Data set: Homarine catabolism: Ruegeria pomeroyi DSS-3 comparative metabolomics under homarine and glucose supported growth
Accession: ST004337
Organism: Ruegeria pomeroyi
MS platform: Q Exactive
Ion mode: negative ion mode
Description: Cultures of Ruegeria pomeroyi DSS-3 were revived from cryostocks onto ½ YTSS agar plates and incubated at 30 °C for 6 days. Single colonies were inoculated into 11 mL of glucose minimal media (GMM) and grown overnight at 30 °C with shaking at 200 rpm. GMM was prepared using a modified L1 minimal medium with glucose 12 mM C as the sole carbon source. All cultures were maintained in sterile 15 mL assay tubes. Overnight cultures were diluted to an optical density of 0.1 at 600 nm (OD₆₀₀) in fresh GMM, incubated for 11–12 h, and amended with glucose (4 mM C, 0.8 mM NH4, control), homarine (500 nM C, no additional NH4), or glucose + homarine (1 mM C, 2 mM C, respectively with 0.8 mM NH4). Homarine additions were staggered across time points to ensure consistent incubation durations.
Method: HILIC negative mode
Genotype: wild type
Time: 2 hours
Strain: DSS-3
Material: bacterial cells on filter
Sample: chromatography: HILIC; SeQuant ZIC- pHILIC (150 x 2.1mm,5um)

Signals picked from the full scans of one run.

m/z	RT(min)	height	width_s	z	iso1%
354.8659	8.04	3.7e4	10	-	-
203.0820	8.06	9.8e4	10	-	-
206.1010	8.06	7.9e4	12	-	-
392.8260	8.06	4.4e4	11	-	-
119.0603	8.06	3.3e4	7	-	-
137.0346	8.08	1.5e5	14	-	-
121.0284	8.08	8.1e4	105	-	-
214.0800	8.09	1.2e5	26	-	-
61.0147	8.09	8.5e4	31	-	-
93.0446	8.09	7.0e4	10	-	-
156.0557	8.09	4.6e4	8	-	-
147.0667	8.13	3.5e5	4	-	-
175.0617	8.13	3.3e5	4	-	-
159.0667	8.13	3.2e5	5	-	-
124.0505	8.13	3.1e5	4	-	-
105.0446	8.13	2.9e5	5	-	-
157.0510	8.13	2.9e5	5	-	-
130.0400	8.13	2.9e5	6	-	-
110.0348	8.13	2.8e5	4	-	-
95.0239	8.13	2.7e5	4	-	-
123.0552	8.13	2.7e5	4	-	-
162.0663	8.13	2.5e5	4	-	-
138.0662	8.13	2.5e5	4	-	-
108.0555	8.13	2.4e5	6	-	-
173.0824	8.13	2.3e5	5	-	-
189.0774	8.13	2.2e5	4	-	-
149.0458	8.13	2.1e5	5	-	-
177.0773	8.13	2.0e5	7	-	-
161.0458	8.13	1.9e5	3	-	-
97.0394	8.13	1.9e5	4	-	-
186.0778	8.13	1.9e5	5	-	-
172.0621	8.13	1.9e5	4	-	-
125.0345	8.13	1.7e5	4	-	-
134.0713	8.13	1.7e5	8	-	-
164.0457	8.13	1.6e5	5	-	-
119.0239	8.13	1.5e5	4	-	-
144.0557	8.13	1.5e5	5	-	-
187.0617	8.13	1.4e5	5	-	-
146.0350	8.13	1.4e5	5	-	-
88.9868	8.13	1.4e5	7	-	-
114.0184	8.13	1.3e5	7	-	-
93.0333	8.13	1.3e5	78	-	-
96.0555	8.13	1.3e5	4	-	-
90.0085	8.13	1.3e5	3	-	-
146.0714	8.13	1.2e5	6	-	-
133.0396	8.13	1.1e5	4	-	-
173.0460	8.13	1.1e5	6	-	-
93.0082	8.13	1.1e5	8	-	-
94.0286	8.13	1.1e5	7	-	-
127.0502	8.13	1.1e5	6	-	-
139.0503	8.13	1.0e5	5	-	-
87.0075	8.13	9.1e4	11	-	-
123.0189	8.13	8.9e4	4	-	-
113.0345	8.13	8.8e4	18	-	-
165.0773	8.13	8.3e4	6	-	-
116.0243	8.13	7.8e4	4	-	-
112.0141	8.13	7.0e4	19	-	-
61.0270	8.14	5.5e4	11	-	-
61.0006	8.17	2.6e5	14	-	-
410.8363	8.17	1.7e5	8	-	-
408.8387	8.17	1.5e5	11	-	-
78.9656	8.17	1.1e5	58	-	-
314.8487	8.17	6.6e4	9	-	-
171.1018	8.17	4.6e4	7	-	-
61.0359	8.19	9.0e4	38	-	-
334.8561	8.19	7.3e4	14	-	-
312.8507	8.19	6.0e4	11	-	-
157.0112	8.19	5.1e4	15	-	-
61.0259	8.19	4.6e4	25	-	-
77.9684	8.20	1.3e5	66	-	-
299.6851	8.20	8.8e4	25	-	-
336.3275	8.20	5.2e4	18	-	-
129.0547	8.20	4.2e4	16	-	-
375.6327	8.22	4.6e4	11	-	-
303.6811	8.24	3.4e5	25	-	-
253.8834	8.24	2.1e5	28	-	-
63.9994	8.24	8.2e4	36	-	-
129.0910	8.24	7.3e4	25	-	-
84.0272	8.24	5.5e4	9	-	-
108.9951	8.25	7.0e4	20	-	-
167.8507	8.25	5.9e4	15	-	-
302.6824	8.27	8.8e4	25	-	-
123.9753	8.27	3.9e4	10	-	-
205.1593	8.28	1.4e5	50	-	-
85.0282	8.28	1.1e5	63	-	-
307.6775	8.28	5.7e4	11	-	-
117.0910	8.28	5.4e4	21	-	-
123.9295	8.28	4.0e4	14	-	-
358.8733	8.30	2.9e5	17	-	-
306.6782	8.30	8.0e4	26	-	-
161.0454	8.30	7.9e4	21	-	-
292.0048	8.30	7.3e4	18	-	-
115.0057	8.30	4.4e4	24	-	-
61.0008	8.32	2.7e5	22	-	-
214.0800	8.32	1.2e5	38	-	-
256.8861	8.33	6.0e4	14	-	-
87.0188	8.33	5.1e4	7	-	-
184.8222	8.35	2.6e5	22	-	-
174.9060	8.35	1.8e5	21	-	-
360.8714	8.35	1.2e5	16	-	-
108.0192	8.35	9.9e4	12	-	-
67.0289	8.35	8.2e4	10	-	-
227.2014	8.35	6.8e4	14	-	-
290.0069	8.35	6.3e4	19	-	-
82.0286	8.37	3.1e5	20	-	-
180.8263	8.37	2.7e5	19	-	-
68.0130	8.37	2.4e5	4	-	-
107.0432	8.37	2.0e5	8	-	-
256.8788	8.37	1.6e5	22	-	-
107.0239	8.37	1.3e5	15	-	-
111.0552	8.37	1.2e5	7	-	-
354.8776	8.37	1.0e5	17	-	-
61.9981	8.37	9.6e4	64	-	-
91.0208	8.37	9.6e4	76	-	-
166.0497	8.37	7.3e4	8	-	-
300.6840	8.37	6.7e4	15	-	-
149.0458	8.37	6.3e4	4	-	-
107.0370	8.37	5.4e4	9	-	-
220.8937	8.38	1.6e5	17	-	-
376.8664	8.38	1.1e5	14	-	-
158.8442	8.38	8.7e4	14	-	-
301.6831	8.40	2.8e5	25	-	-
180.8413	8.40	2.2e5	16	-	-
61.0166	8.40	2.0e5	9	-	-
61.1154	8.40	1.7e5	26	-	-
216.8977	8.40	1.6e5	16	-	-
87.0439	8.40	1.4e5	85	-	-
356.8581	8.40	5.9e4	13	-	-
289.9950	8.40	5.4e4	10	-	-
356.8754	8.41	3.0e5	17	-	-
305.6792	8.41	2.1e5	23	-	-
162.8401	8.41	8.8e4	12	-	-
226.8531	8.41	6.8e4	47	-	-
375.8695	8.41	6.6e4	8	-	-
218.8957	8.43	3.0e5	17	-	-
178.8434	8.43	2.2e5	15	-	-
160.8422	8.43	1.9e5	14	-	-
176.9040	8.43	1.6e5	22	-	-
61.0173	8.43	1.4e5	16	-	-
222.7644	8.45	1.6e5	22	-	-
374.8684	8.45	1.1e5	14	-	-
220.7664	8.45	1.0e5	14	-	-
146.0714	8.45	8.8e4	18	-	-
358.8555	8.45	6.6e4	4	-	-
146.0350	8.45	5.2e4	7	-	-
90.9701	8.46	1.4e5	14	-	-
224.7624	8.46	1.3e5	23	-	-
298.6857	8.46	9.5e4	9	-	-
160.0507	8.46	6.0e4	17	-	-
185.0824	8.46	3.7e4	10	-	-
80.0106	8.48	6.7e4	25	-	-
61.0262	8.48	5.4e4	45	-	-
290.0071	8.48	5.4e4	7	-	-
255.8814	8.49	2.3e5	25	-	-
169.8488	8.49	6.9e4	28	-	-
117.0910	8.49	4.9e4	45	-	-
161.0823	8.49	4.6e4	7	-	-
120.0556	8.51	3.5e5	8	-	-
118.0399	8.51	2.6e5	5	-	-
131.0353	8.51	2.4e5	10	-	-
171.0668	8.51	2.3e5	14	-	-
130.0400	8.51	2.2e5	14	-	-
105.0446	8.51	2.2e5	18	-	-
157.0510	8.51	1.9e5	15	-	-
186.0778	8.51	1.8e5	6	-	-
162.0665	8.51	1.7e5	5	-	-
159.0667	8.51	1.6e5	16	-	-
122.0348	8.51	1.5e5	5	-	-
198.0780	8.51	1.2e5	15	-	-
144.0557	8.51	1.1e5	13	-	-
304.6803	8.51	1.1e5	28	-	-
96.0555	8.51	9.8e4	12	-	-
172.0620	8.51	9.3e4	7	-	-
333.8589	8.51	8.4e4	13	-	-
187.0618	8.51	7.5e4	11	-	-
116.0243	8.51	7.1e4	12	-	-
210.0782	8.51	6.0e4	7	-	-
119.0603	8.51	5.9e4	12	-	-
121.0508	8.53	3.4e5	9	-	-
133.0509	8.53	2.9e5	4	-	-
82.0398	8.53	2.7e5	6	-	-
66.0085	8.53	2.6e5	5	-	-
163.0617	8.53	2.2e5	10	-	-
136.0506	8.53	2.1e5	19	-	-
85.9983	8.53	1.6e5	8	-	-
147.0666	8.53	1.6e5	6	-	-
100.9844	8.53	1.5e5	95	-	-
175.0617	8.53	1.4e5	13	-	-
88.9868	8.53	1.1e5	7	-	-
108.0191	8.53	1.0e5	8	-	-
149.0458	8.53	8.2e4	7	-	-
111.0188	8.53	8.1e4	6	-	-
119.0240	8.53	8.0e4	10	-	-
100.0028	8.53	6.5e4	4	-	-
225.0891	8.53	6.1e4	7	-	-
127.0502	8.53	5.2e4	22	-	-
123.0189	8.53	4.9e4	7	-	-
410.8368	8.55	1.2e5	8	-	-
115.0057	8.55	5.0e4	46	-	-
87.0187	8.55	4.0e4	39	-	-
